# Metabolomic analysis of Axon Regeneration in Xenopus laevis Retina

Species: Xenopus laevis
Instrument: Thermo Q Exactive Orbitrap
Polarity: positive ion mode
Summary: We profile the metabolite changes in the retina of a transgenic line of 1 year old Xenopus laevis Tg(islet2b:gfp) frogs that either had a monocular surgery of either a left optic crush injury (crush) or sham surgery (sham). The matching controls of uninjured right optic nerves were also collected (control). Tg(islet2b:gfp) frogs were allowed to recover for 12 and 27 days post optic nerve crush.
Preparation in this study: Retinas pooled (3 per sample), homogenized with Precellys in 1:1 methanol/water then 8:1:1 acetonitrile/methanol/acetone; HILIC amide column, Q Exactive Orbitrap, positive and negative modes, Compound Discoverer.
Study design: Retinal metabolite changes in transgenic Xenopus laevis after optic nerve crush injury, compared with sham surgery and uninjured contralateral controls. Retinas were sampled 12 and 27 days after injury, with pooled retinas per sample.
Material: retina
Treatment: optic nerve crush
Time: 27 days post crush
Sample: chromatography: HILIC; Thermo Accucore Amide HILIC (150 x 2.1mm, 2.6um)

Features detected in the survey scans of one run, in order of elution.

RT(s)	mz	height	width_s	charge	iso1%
139	686.394	1.7e5	6	-	-
140	146.980	4.8e5	8	-	-
140	254.284	2.8e5	9	-	-
140	141.102	2.6e5	7	-	-
140	186.185	2.2e5	14	-	-
140	159.113	2.0e5	14	-	-
143	141.138	2.0e6	4	-	-
143	118.086	2.0e6	4	-	-
143	610.370	1.9e6	4	1	34
143	620.435	1.9e6	4	1	45
143	228.268	1.8e6	4	1	13
143	566.344	1.8e6	4	1	30
143	328.232	1.8e6	4	1	19
143	132.102	1.8e6	4	-	-
143	196.206	1.7e6	4	1	14
143	388.393	1.7e6	4	1	25
143	349.182	1.6e6	4	1	14
143	118.123	1.6e6	4	-	-
143	318.278	1.6e6	4	1	18
143	139.123	1.5e6	4	-	-
143	368.424	1.5e6	4	1	33
143	212.149	1.5e6	4	-	-
143	520.332	1.5e6	4	1	21
143	522.318	1.5e6	4	1	25
143	664.461	1.4e6	4	1	40
143	240.180	1.4e6	4	1	13
143	654.396	1.3e6	4	1	31
143	393.208	1.3e6	4	-	-
143	198.097	1.3e6	7	-	-
143	133.076	1.2e6	4	-	-
143	314.305	1.2e6	4	1	18
143	155.144	1.2e6	4	-	-
143	203.175	1.2e6	5	-	-
143	208.118	1.1e6	4	-	-
143	365.156	1.1e6	4	1	15
143	331.208	1.1e6	4	1	21
143	308.242	1.1e6	4	1	18
143	564.358	1.1e6	4	1	29
143	180.059	1.1e6	4	-	-
143	698.423	1.1e6	4	1	32
143	195.122	1.1e6	4	-	-
143	409.182	1.1e6	5	1	20
143	313.320	1.1e6	4	1	15
143	102.128	1.0e6	4	-	-
143	285.290	1.0e6	4	-	-
143	348.325	1.0e6	4	1	15
143	69.045	1.0e6	4	-	-
143	182.190	9.9e5	4	-	-
143	111.092	9.9e5	4	-	-
143	130.159	9.8e5	4	-	-
143	371.091	9.8e5	4	1	19
143	366.291	9.7e5	4	1	32
143	87.092	9.7e5	4	-	-
143	708.487	9.7e5	4	1	35
143	342.336	9.6e5	4	1	18
143	478.292	9.6e5	4	1	32
143	493.312	9.5e5	4	1	40
143	173.078	9.5e5	4	-	-
143	444.331	9.4e5	4	1	25
143	270.279	9.4e5	4	-	-
143	321.130	9.1e5	7	1	33
143	372.258	9.0e5	4	-	-
143	119.118	8.9e5	7	-	-
143	215.125	8.8e5	4	-	-
143	132.003	8.7e5	7	-	-
143	277.104	8.5e5	7	-	-
143	597.339	8.4e5	4	-	-
143	296.294	8.3e5	8	-	-
143	123.079	8.2e5	5	-	-
143	387.086	8.0e5	4	1	23
143	312.289	8.0e5	4	-	-
143	268.211	8.0e5	4	-	-
143	116.107	7.9e5	4	-	-
143	608.384	7.9e5	4	1	29
143	374.341	7.8e5	4	-	-
143	242.284	7.8e5	4	-	-
143	313.198	7.7e5	4	-	-
143	127.123	7.7e5	7	-	-
143	81.045	7.7e5	4	-	-
143	91.054	7.6e5	4	-	-
143	587.274	7.6e5	4	-	-
143	195.149	7.6e5	5	-	-
143	285.327	7.6e5	5	-	-
143	421.316	7.4e5	4	-	-
143	160.133	7.4e5	7	-	-
143	342.101	7.3e5	5	-	-
143	338.260	7.3e5	4	-	-
143	453.209	7.2e5	5	-	-
143	100.112	7.2e5	4	-	-
143	553.313	7.2e5	4	1	35
143	472.362	7.2e5	4	1	23
143	437.235	6.9e5	4	1	25
143	239.148	6.9e5	4	-	-
143	251.185	6.9e5	7	-	-
143	103.095	6.8e5	4	-	-
143	405.052	6.7e5	4	-	-
143	95.061	6.6e5	4	-	-
143	497.235	6.6e5	5	-	-
143	148.097	6.6e5	4	-	-
143	153.138	6.5e5	4	-	-
143	270.315	6.4e5	4	-	-
143	449.286	6.4e5	5	-	-
143	296.243	6.2e5	4	-	-
143	641.365	6.2e5	5	-	-
143	527.273	6.2e5	4	1	28
143	271.274	6.2e5	5	-	-
143	258.279	6.0e5	4	-	-
143	537.339	6.0e5	4	-	-
143	299.305	5.8e5	5	-	-
143	752.514	5.7e5	4	1	27
143	685.391	5.5e5	5	-	-
143	220.090	5.5e5	7	-	-
143	786.475	5.4e5	4	1	36
143	114.128	5.3e5	4	-	-
143	509.287	5.2e5	5	-	-
143	742.449	5.2e5	4	1	39
143	483.247	5.2e5	5	-	-
143	460.268	5.2e5	5	-	-
143	675.326	5.1e5	5	-	-
143	330.315	5.1e5	4	-	-
143	336.273	5.0e5	5	-	-
143	652.410	5.0e5	4	1	37
143	302.283	4.8e5	4	-	-
143	449.348	4.8e5	6	-	-
143	326.253	4.8e5	4	-	-
143	495.089	4.8e5	4	1	40
143	119.085	4.7e5	4	-	-
143	581.365	4.7e5	4	-	-
143	416.284	4.7e5	4	-	-
143	481.261	4.5e5	4	-	-
143	301.075	4.5e5	6	-	-
143	719.352	4.5e5	5	-	-
143	277.077	4.4e5	9	-	-
143	139.050	4.4e5	6	-	-
143	250.201	4.4e5	4	-	-
143	71.082	4.4e5	4	-	-
143	350.166	4.4e5	6	-	-
143	483.164	4.3e5	4	-	-
143	506.323	4.3e5	4	-	-
143	391.193	4.3e5	5	-	-
143	516.388	4.1e5	5	1	45
143	557.178	4.1e5	5	1	48
143	543.247	4.1e5	8	-	-
143	244.190	4.1e5	5	-	-
143	462.297	4.1e5	5	-	-
143	158.154	4.1e5	7	-	-
143	625.391	4.0e5	4	-	-
143	115.123	4.0e5	4	-	-
143	550.349	4.0e5	4	-	-
143	511.085	4.0e5	7	-	-
143	438.378	3.8e5	4	-	-
143	340.320	3.8e5	10	-	-
143	172.169	3.8e5	10	-	-
143	97.076	3.8e5	4	-	-
143	206.102	3.7e5	8	-	-
143	479.094	3.7e5	5	-	-
143	155.118	3.7e5	9	-	-
143	272.294	3.6e5	7	-	-
143	340.357	3.6e5	7	-	-
143	526.430	3.6e5	4	-	-
143	465.260	3.6e5	6	-	-
143	482.404	3.5e5	4	-	-
143	541.261	3.5e5	4	-	-
143	570.456	3.5e5	4	-	-
143	121.016	3.4e5	9	-	-
143	512.415	3.4e5	5	-	-
143	155.154	3.4e5	4	-	-
143	368.351	3.4e5	7	-	-
143	428.336	3.3e5	5	-	-
143	696.436	3.3e5	5	-	-
143	347.130	3.3e5	8	-	-
143	571.300	3.3e5	4	-	-
143	328.320	3.2e5	6	-	-
143	255.156	3.2e5	7	-	-
143	560.414	3.2e5	5	-	-
143	202.180	3.2e5	12	-	-
143	393.285	3.2e5	10	-	-
143	90.092	3.1e5	5	-	-
143	129.139	3.1e5	12	-	-
143	474.290	3.1e5	4	-	-
143	468.388	3.0e5	4	-	-
143	590.425	3.0e5	4	-	-
143	222.170	3.0e5	7	-	-
143	460.275	2.9e5	5	-	-
143	193.133	2.9e5	5	-	-
143	434.266	2.9e5	6	-	-
143	615.326	2.9e5	4	-	-
143	122.096	2.9e5	9	-	-
143	280.190	2.9e5	8	-	-
143	359.222	2.9e5	6	-	-
143	417.208	2.9e5	7	-	-
143	659.352	2.9e5	6	-	-
143	173.107	2.8e5	10	-	-
143	440.409	2.8e5	13	-	-
143	589.271	2.8e5	5	-	-
143	400.305	2.8e5	7	-	-
143	796.540	2.8e5	4	-	-
143	429.372	2.8e5	7	-	-
143	303.141	2.8e5	7	-	-
143	380.336	2.7e5	7	-	-
143	556.441	2.7e5	4	-	-
143	322.294	2.7e5	6	-	-
143	403.193	2.7e5	5	-	-
143	729.417	2.7e5	7	-	-
143	443.333	2.6e5	5	-	-
143	295.088	2.6e5	8	-	-
143	91.054	2.6e5	5	-	-
143	242.247	2.6e5	10	-	-
143	354.284	2.6e5	4	-	-
143	150.128	2.6e5	13	-	-
143	283.174	2.6e5	8	-	-
143	243.287	2.6e5	6	-	-
143	452.321	2.6e5	9	-	-
143	252.144	2.5e5	12	-	-
143	230.247	2.5e5	8	-	-
143	405.260	2.5e5	10	-	-
143	144.138	2.4e5	10	-	-
143	340.257	2.4e5	8	-	-
143	342.263	2.4e5	4	-	-
143	291.216	2.4e5	8	-	-
143	425.286	2.4e5	14	-	-
143	763.377	2.4e5	10	-	-
143	507.327	2.3e5	5	-	-
143	336.310	2.3e5	8	-	-
143	460.310	2.3e5	5	-	-
143	190.107	2.3e5	9	-	-
143	174.185	2.3e5	8	-	-
143	226.951	2.2e5	10	-	-
143	394.352	2.2e5	7	-	-
143	289.140	2.2e5	7	-	-
143	439.221	2.2e5	14	-	-
143	633.297	2.1e5	7	-	-
143	334.286	2.1e5	7	-	-
143	138.091	2.1e5	12	-	-
143	240.966	2.1e5	12	-	-
143	156.042	2.1e5	7	-	-
143	299.182	2.1e5	5	-	-
143	536.364	2.1e5	5	-	-
143	487.360	2.0e5	6	-	-
143	278.067	2.0e5	13	-	-
143	396.455	2.0e5	13	-	-
143	424.362	2.0e5	4	-	-
143	457.132	2.0e5	6	-	-
143	546.399	2.0e5	6	-	-
143	410.471	2.0e5	9	-	-
143	525.287	1.9e5	5	-	-
143	830.500	1.9e5	8	-	-
143	602.236	1.9e5	4	-	-
143	632.303	1.9e5	10	-	-
143	569.313	1.9e5	5	-	-
143	396.331	1.9e5	5	-	-
143	361.145	1.9e5	8	-	-
143	585.287	1.9e5	10	-	-
143	634.451	1.9e5	7	-	-
143	342.212	1.8e5	6	-	-
143	144.102	1.8e5	9	-	-
143	276.268	1.8e5	4	-	-
143	669.416	1.7e5	4	-	-
143	224.185	1.7e5	10	-	-
151	87.092	3.8e5	3	-	-
151	95.061	3.3e5	3	-	-
151	121.016	1.8e5	7	-	-
152	393.208	2.0e6	4	1	24
152	79.990	2.0e6	3	-	-
152	437.235	1.8e6	4	1	21
152	348.325	1.8e6	3	1	15
152	318.278	1.7e6	3	1	28
152	698.423	1.7e6	4	1	35
152	272.258	1.6e6	3	1	17
152	564.358	1.6e6	4	1	24
152	196.206	1.6e6	4	-	-
152	708.488	1.6e6	4	1	46
152	132.102	1.6e6	3	-	-
152	155.144	1.5e6	3	-	-
152	371.091	1.4e6	3	1	28
152	493.312	1.4e6	4	1	27
152	331.208	1.3e6	3	1	19
152	198.097	1.3e6	3	-	-
152	328.232	1.3e6	3	-	-
152	132.003	1.3e6	3	-	-
152	522.318	1.3e6	3	1	23
152	118.123	1.3e6	3	-	-
152	388.393	1.2e6	3	1	32
152	182.190	1.2e6	4	-	-
152	240.180	1.2e6	3	-	-
152	111.092	1.2e6	4	-	-
152	374.341	1.2e6	3	1	23
152	208.118	1.1e6	3	-	-
152	270.279	1.1e6	3	-	-
152	336.236	1.1e6	4	-	-
152	365.156	1.1e6	3	-	-
152	338.260	1.1e6	3	-	-
152	144.982	1.1e6	3	-	-
152	212.149	1.0e6	3	-	-
152	314.304	1.0e6	3	1	21
152	342.336	1.0e6	3	-	-
152	102.128	1.0e6	4	-	-
152	444.331	1.0e6	4	1	30
152	215.125	9.9e5	5	-	-
152	481.261	9.8e5	4	-	-
152	527.273	9.8e5	4	-	-
152	270.315	9.8e5	3	-	-
152	285.327	9.5e5	4	-	-
152	313.320	9.4e5	3	-	-
152	203.175	9.3e5	3	-	-
152	91.054	9.1e5	3	-	-
152	366.291	9.1e5	3	1	32
152	195.149	9.1e5	4	-	-
152	87.100	9.1e5	3	-	-
152	405.052	9.0e5	3	-	-
152	359.222	9.0e5	3	-	-
152	409.182	9.0e5	3	-	-
152	312.289	8.9e5	3	-	-
152	308.242	8.7e5	3	-	-
152	362.247	8.5e5	4	-	-
152	173.078	8.5e5	4	-	-
152	296.294	8.5e5	3	-	-
152	153.138	8.5e5	3	-	-
152	608.384	8.5e5	4	-	-
152	130.159	8.4e5	3	-	-
152	342.263	8.3e5	4	-	-
152	537.338	8.3e5	4	-	-
152	116.107	8.2e5	3	-	-
152	119.118	8.2e5	3	-	-
152	239.148	8.2e5	3	-	-
152	453.209	8.2e5	3	-	-
152	330.315	8.2e5	3	-	-
152	195.122	8.1e5	3	-	-
152	271.274	8.1e5	4	-	-
152	742.448	8.0e5	4	1	47
152	313.198	8.0e5	3	-	-
152	251.185	8.0e5	3	-	-
152	354.408	7.6e5	4	1	27
152	387.086	7.6e5	3	-	-
152	321.130	7.6e5	3	-	-
152	285.289	7.4e5	3	-	-
152	597.338	7.4e5	3	1	26
152	277.104	7.3e5	3	-	-
152	641.364	7.3e5	3	1	45
152	372.258	6.9e5	4	-	-
152	525.287	6.8e5	4	1	1
152	581.364	6.8e5	4	1	28
152	571.300	6.7e5	4	-	-
152	268.211	6.6e5	3	-	-
152	114.128	6.6e5	4	-	-
152	478.292	6.6e5	3	1	26
152	127.123	6.5e5	3	-	-
152	553.312	6.4e5	3	-	-
152	258.278	6.3e5	3	-	-
152	391.192	6.2e5	5	-	-
152	342.101	6.1e5	3	-	-
152	483.247	6.1e5	3	-	-
152	282.190	6.1e5	4	-	-
152	90.977	6.1e5	6	-	-
152	133.076	6.0e5	3	-	-
152	786.475	5.8e5	4	1	67
152	449.286	5.8e5	3	-	-
152	299.305	5.8e5	3	-	-
152	497.234	5.8e5	3	-	-
152	438.378	5.6e5	4	-	-
152	479.094	5.6e5	3	-	-
152	482.404	5.6e5	4	-	-
152	277.077	5.5e5	5	-	-
152	495.089	5.4e5	4	-	-
152	752.514	5.4e5	4	1	74
152	180.059	5.4e5	5	-	-
152	302.284	5.3e5	4	-	-
152	71.082	5.2e5	4	-	-
152	193.133	5.2e5	3	-	-
152	296.242	5.1e5	4	-	-
152	836.521	5.0e5	6	1	67
152	146.980	4.9e5	3	-	-
152	468.388	4.9e5	4	-	-
152	330.199	4.9e5	7	-	-
152	543.248	4.9e5	4	-	-
152	160.133	4.9e5	3	-	-
152	283.174	4.8e5	6	-	-
152	652.410	4.8e5	4	-	-
152	123.079	4.7e5	3	-	-
152	556.441	4.7e5	4	-	-
152	615.325	4.7e5	3	-	-
152	631.299	4.7e5	3	1	36
152	587.273	4.6e5	3	-	-
152	474.291	4.6e5	4	-	-
152	796.540	4.5e5	4	-	-
152	541.261	4.5e5	4	-	-
152	599.389	4.4e5	5	-	-
152	570.456	4.4e5	4	-	-
152	220.090	4.4e5	4	-	-
152	228.232	4.4e5	3	-	-
152	100.112	4.4e5	3	-	-
152	472.362	4.3e5	4	-	-
152	250.201	4.2e5	5	-	-
152	119.085	4.2e5	3	-	-
152	148.097	4.1e5	5	-	-
152	200.237	4.1e5	4	-	-
152	685.390	4.1e5	5	-	-
152	155.154	4.0e5	3	-	-
152	421.316	4.0e5	4	-	-
152	186.185	4.0e5	6	-	-
